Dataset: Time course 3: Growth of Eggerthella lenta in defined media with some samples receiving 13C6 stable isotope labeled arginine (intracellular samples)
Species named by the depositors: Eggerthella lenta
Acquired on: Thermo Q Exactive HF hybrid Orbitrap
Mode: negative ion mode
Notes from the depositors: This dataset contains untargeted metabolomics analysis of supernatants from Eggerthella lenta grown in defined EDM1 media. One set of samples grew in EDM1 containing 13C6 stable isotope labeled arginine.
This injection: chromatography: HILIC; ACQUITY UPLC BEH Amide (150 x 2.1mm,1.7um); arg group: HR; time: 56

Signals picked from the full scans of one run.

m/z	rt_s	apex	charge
138.9877	169	5.0e4	-
247.0287	169	2.7e4	-
106.0166	169	2.0e4	-
207.0099	169	1.7e4	-
222.0256	169	1.6e4	-
151.0228	170	7.7e4	-
177.0192	170	5.7e4	-
178.0184	170	5.2e4	-
107.0130	170	4.5e4	-
150.0264	170	4.4e4	-
87.0088	170	4.1e4	-
220.0300	170	3.8e4	-
84.0092	170	3.5e4	-
175.0206	170	2.8e4	-
174.0243	170	2.7e4	-
219.0102	170	2.7e4	-
190.9793	170	2.0e4	-
212.1342	170	2.0e4	-
60.0138	170	1.8e4	-
218.0138	170	1.6e4	-
143.9328	170	1.6e4	-
190.9384	170	1.5e4	-
146.9730	170	1.5e4	-
260.9166	170	1.4e4	-
150.0022	170	1.3e4	-
132.0158	171	1.7e5	-
134.0143	171	1.1e5	-
88.0089	171	9.2e4	-
61.0102	171	9.2e4	-
248.0249	171	8.5e4	-
249.0212	171	8.0e4	-
160.9357	171	6.9e4	-
196.0080	171	5.1e4	-
202.9982	171	3.9e4	-
205.8399	171	3.8e4	-
247.0053	171	3.7e4	-
207.8370	171	3.2e4	-
131.0137	171	3.1e4	-
161.0072	171	2.5e4	-
131.0195	171	2.4e4	-
130.0173	171	2.3e4	-
194.0306	171	2.2e4	-
195.0269	171	2.0e4	-
233.0091	171	1.7e4	-
137.9913	171	1.5e4	-
208.9911	171	1.5e4	-
231.8796	171	1.5e4	-
184.9932	171	1.4e4	-
219.0335	171	1.4e4	-
62.9854	171	1.3e4	-
136.8944	171	1.3e4	-
116.0718	171	9.5e4	1
140.9862	171	4.4e4	-
246.0088	171	2.2e4	-
223.0219	171	1.9e4	-
255.9029	171	1.4e4	-
124.9818	171	1.3e4	-
91.0085	172	1.5e4	-
90.9879	174	5.2e4	-
195.0115	174	2.2e4	-
152.0009	174	2.1e4	-
228.8841	174	1.5e4	-
202.0251	174	1.3e4	-
100.9337	174	1.9e5	-
212.0188	174	2.3e4	-
146.9060	174	1.8e4	-
136.0141	174	1.4e4	-
190.9183	176	1.4e4	-
214.8215	177	1.4e4	-
263.8527	178	3.0e4	-
130.0510	178	9.6e4	-
140.9862	178	5.1e4	-
113.0074	178	3.4e4	-
136.9915	178	1.7e4	-
273.8821	178	1.3e4	-
212.1316	179	2.5e4	-
159.9392	179	2.0e4	-
223.9002	179	1.3e4	-
498.7849	180	1.3e4	-
91.0195	181	5.0e4	-
130.0510	182	8.7e4	-
115.0401	182	4.0e4	-
190.0546	183	8.5e4	-
118.0048	183	1.3e4	-
61.9797	185	3.5e4	-
112.9886	185	3.0e4	-
146.9717	187	1.7e4	-
140.9862	189	6.1e4	-
212.0168	189	2.1e4	-
143.0350	189	1.3e4	-
191.0564	190	2.2e4	-
212.1348	190	1.7e4	-
248.8874	191	1.4e4	-
116.9999	191	1.3e4	-
174.0596	192	2.9e4	-
130.0510	193	8.8e4	-
112.9634	193	3.5e4	-
190.8802	193	2.2e4	-
187.8131	193	1.3e4	-
136.8946	193	1.3e4	-
118.0511	193	1.3e5	-
212.0181	193	2.4e4	-
138.9069	193	1.7e4	-
102.9569	193	1.5e4	-
119.9076	193	1.3e4	-
190.9182	194	1.4e4	-
178.0511	194	1.3e4	-
112.9900	195	2.3e4	-
134.0144	196	5.6e4	-
231.9955	197	1.6e4	-
218.1036	197	4.4e4	-
113.0074	197	3.3e4	-
190.9765	197	2.4e4	-
214.9370	197	1.6e4	-
219.1071	198	1.3e4	-
188.8948	200	2.1e4	-
360.8815	200	1.4e4	-
213.9170	200	1.3e4	-
90.9886	200	5.0e4	-
61.9798	200	3.8e4	-
182.0753	200	2.5e4	-
212.0211	200	2.0e4	-
146.9074	200	1.5e4	-
91.0056	203	5.6e4	-
171.0432	203	4.8e4	-
113.0088	203	2.4e4	-
146.9415	203	2.2e4	-
198.0621	203	1.6e4	-
173.0402	203	1.3e4	-
264.9476	203	1.3e4	-
140.9862	203	5.9e4	-
134.0143	205	3.7e4	-
212.1345	205	1.7e4	-
190.9792	205	1.5e4	-
93.0459	206	5.6e4	-
192.9329	206	1.7e4	-
101.9810	206	1.4e4	-
127.8703	206	1.3e4	-
417.8551	206	1.3e4	-
133.0507	206	5.1e4	-
326.9037	206	1.6e4	-
214.8210	206	1.6e4	-
100.9339	207	1.6e5	-
231.8655	207	1.4e4	-
214.9398	209	1.5e4	-
91.0195	212	4.7e4	-
117.9192	212	1.7e4	-
112.9809	212	1.6e4	-
191.9286	212	2.3e4	-
91.0003	212	1.9e4	-
174.9264	212	1.6e4	-
321.9040	212	1.5e4	-
90.9884	213	4.9e4	-
231.8703	213	1.5e4	-
146.9072	213	1.3e4	-
89.0053	214	9.7e4	-
90.9872	214	4.8e4	-
112.9637	214	3.3e4	-
177.9033	214	1.8e4	-
316.9096	215	3.0e4	-
212.0207	215	1.9e4	-
327.8597	215	1.3e4	-
130.0510	215	9.1e4	-
221.8426	215	3.1e4	-
191.0006	215	2.3e4	-
223.9087	215	1.4e4	-
190.9180	215	1.4e4	-
89.0245	216	1.9e5	-
113.0086	216	3.0e4	-
134.8947	216	2.6e4	-
169.8342	216	1.7e4	-
146.9718	216	1.4e4	-
244.8971	216	1.3e4	-
190.9388	216	1.3e4	-
140.9862	218	5.7e4	-
61.9975	218	4.0e4	-
190.9752	218	1.7e4	-
214.9369	218	1.5e4	-
192.9110	218	1.3e4	-
136.8944	218	1.3e4	-
231.0512	219	1.4e4	-
190.8588	219	2.2e4	-
169.0508	219	2.0e4	-
190.8780	219	1.7e4	-
112.9811	219	1.3e4	-
229.0389	220	1.6e4	-
128.0103	222	9.9e4	-
309.8595	222	1.4e4	-
117.0141	224	2.6e4	-
269.9115	224	2.3e4	-
253.8271	224	1.6e4	-
242.8924	224	1.3e4	-
259.8164	225	8.6e4	-
241.8847	225	4.8e4	-
279.8579	225	3.1e4	-
224.8272	225	2.4e4	-
364.8746	225	1.6e4	-
201.9971	225	7.3e4	-
195.8110	225	6.1e4	-
257.9477	225	5.0e4	-
